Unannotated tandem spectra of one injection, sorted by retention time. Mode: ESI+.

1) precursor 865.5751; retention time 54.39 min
strong (>30%): 733.800 734.782
medium (5-30%): 605.659 680.824 720.731 732.787 735.546 748.729 780.867 783.694 805.870 847.896 848.776
weak (<5%): 521.515 581.487 606.280 622.455 679.916 682.567 683.673 724.792 730.998 745.862 753.849 757.696 759.730 762.585 789.783 805.042 806.827 807.927 810.150 830.783 831.761 836.171

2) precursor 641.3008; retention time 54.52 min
strong (>30%): 267.246 624.258
medium (5-30%): 340.044
weak (<5%): 249.272 622.649

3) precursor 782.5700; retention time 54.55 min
strong (>30%): 184.019 722.616 723.596
medium (5-30%): 598.577 599.642 721.607
weak (<5%): 597.586

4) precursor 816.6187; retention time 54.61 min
strong (>30%): 631.687 758.734
medium (5-30%): 184.215 629.736 630.750
weak (<5%): 356.403 603.802 725.124 773.758

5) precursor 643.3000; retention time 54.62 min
strong (>30%): 267.282 626.259
medium (5-30%): 268.274 269.305 340.142 342.145 624.938
weak (<5%): 341.086

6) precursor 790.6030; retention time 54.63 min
strong (>30%): 605.640
medium (5-30%): 184.056 603.632 604.683 649.593 732.666 772.763
weak (<5%): 606.351 731.656

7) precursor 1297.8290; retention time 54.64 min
strong (>30%): 1006.958
medium (5-30%): 608.553 614.627 682.821 759.614 797.251 989.025 1238.504 1280.295 1281.174
weak (<5%): 661.478 781.832 845.209 1091.884

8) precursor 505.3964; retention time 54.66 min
strong (>30%): 487.594
medium (5-30%): 281.273 283.176 355.149 379.429 445.542 447.500 449.550 450.488 459.558 461.696 462.651 463.291 488.514 496.930
weak (<5%): 123.153 175.011 193.213 203.217 219.220 221.261 245.252 277.228 282.123 291.305 375.387 393.168 403.479 411.451 417.120 446.324 453.050 460.705 473.371 477.508 489.278

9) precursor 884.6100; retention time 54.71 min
strong (>30%): 690.735 797.735 824.771 826.871 866.935
medium (5-30%): 184.029 227.216 328.381 478.460 484.280 502.264 539.548 549.541 553.975 562.549 575.629 602.410 605.837 624.182 628.767 629.696 699.974 745.906 755.186 765.758 766.834 794.678 795.790 804.727 807.706 808.877 825.824 827.747 829.895 839.939 867.789

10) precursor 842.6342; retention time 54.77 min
strong (>30%): 657.729 784.723
medium (5-30%): 629.728 655.744 656.704 784.078 824.690
weak (<5%): 184.076 562.700 587.924 658.684 740.378 760.718 782.743 806.723 807.827

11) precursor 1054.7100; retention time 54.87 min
strong (>30%): 1036.902
medium (5-30%): 548.815 549.730 550.654 892.820
weak (<5%): 309.317 454.421 567.435 568.559 667.868 730.879 801.296 873.044 875.045 981.033 995.120 996.727 1007.236 1019.125 1038.189

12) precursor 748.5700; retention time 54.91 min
strong (>30%): 184.043
medium (5-30%): 185.023 185.999 624.701
weak (<5%): 623.677 730.623

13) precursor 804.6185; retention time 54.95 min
strong (>30%): 184.051 745.624
medium (5-30%): 397.386 605.775 619.698 621.613 663.358 745.022 786.790
weak (<5%): 578.416 617.722 619.018 664.268 699.596 746.473 747.276 787.781

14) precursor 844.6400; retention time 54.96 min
strong (>30%): 659.739 759.791 784.735 786.787 826.899
medium (5-30%): 184.120 464.522 504.452 562.285 564.185 576.439 580.539 602.438 603.787 657.579 661.916 746.735 753.139 757.775 758.760 785.792 787.885 810.582 827.737 835.432 837.221
weak (<5%): 259.271 394.371 506.408 541.631 560.271 677.800 750.905 782.847 806.881 809.785

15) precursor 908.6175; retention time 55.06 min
strong (>30%): 722.760 848.722 891.033
medium (5-30%): 276.215 308.219 339.293 364.441 374.168 429.241 430.288 431.172 452.762 502.528 503.512 505.506 521.610 549.814 554.197 600.343 609.457 620.527 625.499 628.720 648.863 649.797 684.856 685.844 723.653 745.950 768.756 786.266 818.522 820.607 846.689 874.055 891.697

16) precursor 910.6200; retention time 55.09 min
strong (>30%): 716.607 892.723
medium (5-30%): 283.079 307.351 364.345 467.462 502.448 504.480 575.667 602.272 605.581 628.494 629.643 631.633 650.854 651.771 717.528 724.783 725.781 738.996 753.592 785.882 793.619 809.113 825.596 826.663 834.869 850.712 851.930 852.926 874.777 878.974 893.717 897.735
weak (<5%): 749.772 848.524

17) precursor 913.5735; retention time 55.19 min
strong (>30%): 282.981 631.691 653.620
medium (5-30%): 283.718 671.680
weak (<5%): 264.978 623.404 629.416 652.761 654.245

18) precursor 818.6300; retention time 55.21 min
strong (>30%): 184.025 633.651 759.647
medium (5-30%): 605.784 631.697 632.759 635.647 760.787 775.232 800.682 801.663
weak (<5%): 634.509 660.723 677.785 758.784

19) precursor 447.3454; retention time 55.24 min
strong (>30%): 141.053 289.084
medium (5-30%): 85.090 99.112 148.990 307.173 430.989
weak (<5%): 289.687 429.435

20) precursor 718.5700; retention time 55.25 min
strong (>30%): 184.045 576.600
medium (5-30%): 184.990 577.569
weak (<5%): 477.352 575.655

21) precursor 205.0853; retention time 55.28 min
strong (>30%): 149.099 164.070
medium (5-30%): 109.142 116.127 121.118 159.168 163.148 169.216 177.827 186.138 188.203 197.195
weak (<5%): 145.183 176.198

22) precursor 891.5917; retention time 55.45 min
strong (>30%): 607.504 631.788 760.804 806.776
medium (5-30%): 317.233 365.400 583.458 601.479 623.711 708.811 761.855 767.786 833.731 873.433 874.086 874.737
weak (<5%): 266.251 283.209 383.335 405.488 416.835 425.372 504.667 545.357 677.460 692.728 717.931 744.774 746.915 747.725 758.994 759.958 774.828 790.788 817.540 832.565

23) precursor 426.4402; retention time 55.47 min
strong (>30%): 409.424
medium (5-30%): 128.141 366.439 384.308 417.782
weak (<5%): 94.871 156.183 184.143 209.099 231.250 234.228 238.179 254.279 265.241 283.287 285.200 286.338 308.362 326.248 346.889 364.290 383.253 391.393 398.791

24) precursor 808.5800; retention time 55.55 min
strong (>30%): 184.035 628.706 749.605
medium (5-30%): 603.726 625.696 630.676 646.727 748.665
weak (<5%): 184.824 264.319 616.803 623.807 624.666 790.782

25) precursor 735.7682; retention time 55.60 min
strong (>30%): 184.073 368.387
medium (5-30%): 146.982 185.076 186.077 369.391
weak (<5%): 108.877 124.999 347.258 390.275

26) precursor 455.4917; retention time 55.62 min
strong (>30%): 437.467 438.510
medium (5-30%): 201.250 203.171 213.207 218.251 287.273 325.319 381.733 396.714 413.367 419.469 446.222
weak (<5%): 168.162 189.174 199.231 227.072 268.174 295.349 298.294 311.343 315.394 321.178 335.199 357.443 359.401 369.445 379.368 403.447 427.490 449.266

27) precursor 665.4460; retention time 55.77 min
strong (>30%): 609.728 630.670 646.722 647.701 648.695
medium (5-30%): 184.139 371.122 524.722 567.504 606.625 607.686 608.622 629.695
weak (<5%): 185.014 257.253 345.273 352.873 359.284 382.846 393.384 465.497 471.543 482.591 496.562 523.718 551.471 561.705 582.117 591.626 595.730 602.878 604.476 605.667 626.205 631.449 656.686

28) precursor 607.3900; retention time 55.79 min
strong (>30%): 551.414
medium (5-30%): 495.360
weak (<5%): 265.285 266.255 552.180

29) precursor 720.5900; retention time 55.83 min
strong (>30%): 184.042 677.560
medium (5-30%): 185.014 579.569
weak (<5%): 186.069 386.258 597.586

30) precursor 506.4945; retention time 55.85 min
strong (>30%): 250.265 488.521 489.510
medium (5-30%): 264.250 268.243 476.568
weak (<5%): 251.317 256.313 282.347 419.387 471.490

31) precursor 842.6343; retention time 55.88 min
strong (>30%): 657.722
medium (5-30%): 655.751 656.755 757.801 784.831 824.958
weak (<5%): 184.150 658.519

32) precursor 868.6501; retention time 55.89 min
strong (>30%): 683.743 737.767 810.837
medium (5-30%): 184.190 586.761 605.560 674.830 681.980 682.903 734.856 735.985 757.557 777.090 781.638 791.659 808.768 809.793 832.669 850.761 851.870
weak (<5%): 255.268 356.440 438.343 491.561 580.472 584.392 613.900 623.715 697.604 712.790 736.810 739.569 822.671 824.826 833.974 859.898

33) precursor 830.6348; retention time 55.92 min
strong (>30%): 645.691 771.644
medium (5-30%): 184.058 631.749 643.770 644.795 647.639 689.787 700.346 743.736 770.535 772.731 812.825 813.825
weak (<5%): 226.007 457.472 464.855 473.508 532.462 546.575 548.636 587.954 637.709 639.727 646.394 657.111 675.632 711.680 716.659 718.754 732.820 787.635 795.620

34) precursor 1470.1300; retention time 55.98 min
strong (>30%): 734.762 735.723
medium (5-30%): 736.699 748.730 749.760 918.789
weak (<5%): 750.755 917.768 1410.336 1411.291

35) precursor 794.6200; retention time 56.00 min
strong (>30%): 146.981 184.073 611.499
medium (5-30%): 185.077 589.517 735.491
weak (<5%): 186.078

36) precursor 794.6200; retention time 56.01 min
strong (>30%): 735.530
medium (5-30%): 184.029 607.664 609.695 611.632 653.652
weak (<5%): 608.674 652.724 736.566 776.807

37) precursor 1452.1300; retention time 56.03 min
strong (>30%): 718.708 734.665
medium (5-30%): 717.810 732.728 735.655 748.725 917.791
weak (<5%): 716.717 719.484 901.767 1393.387

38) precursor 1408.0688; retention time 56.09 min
strong (>30%): 734.785 1116.993
medium (5-30%): 563.572 573.604 597.390 598.571 624.860 689.682 690.685 713.185 718.804 732.842 735.964 736.937 756.758 757.618 759.141 780.915 784.760 810.777 859.925 970.177 984.090 1020.286 1109.750 1164.145 1218.540 1248.245 1260.210 1347.068 1349.240 1364.152 1365.199 1390.060
weak (<5%): 714.733

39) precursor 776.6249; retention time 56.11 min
strong (>30%): 591.619
medium (5-30%): 184.005 635.620 718.711 733.679 758.710
weak (<5%): 185.041 577.605 717.635 759.759

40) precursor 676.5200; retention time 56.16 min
strong (>30%): 364.346 365.333 366.309
medium (5-30%): 311.341 312.341 313.343 535.635 657.706 658.666
weak (<5%): 367.015 391.352

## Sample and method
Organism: Homo sapiens
Mass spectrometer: LTQ Orbitrap Velos
Extract: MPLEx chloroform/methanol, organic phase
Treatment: icMERS-CoV infection
Material: primary human airway epithelial cells
Time: 0 h
Method: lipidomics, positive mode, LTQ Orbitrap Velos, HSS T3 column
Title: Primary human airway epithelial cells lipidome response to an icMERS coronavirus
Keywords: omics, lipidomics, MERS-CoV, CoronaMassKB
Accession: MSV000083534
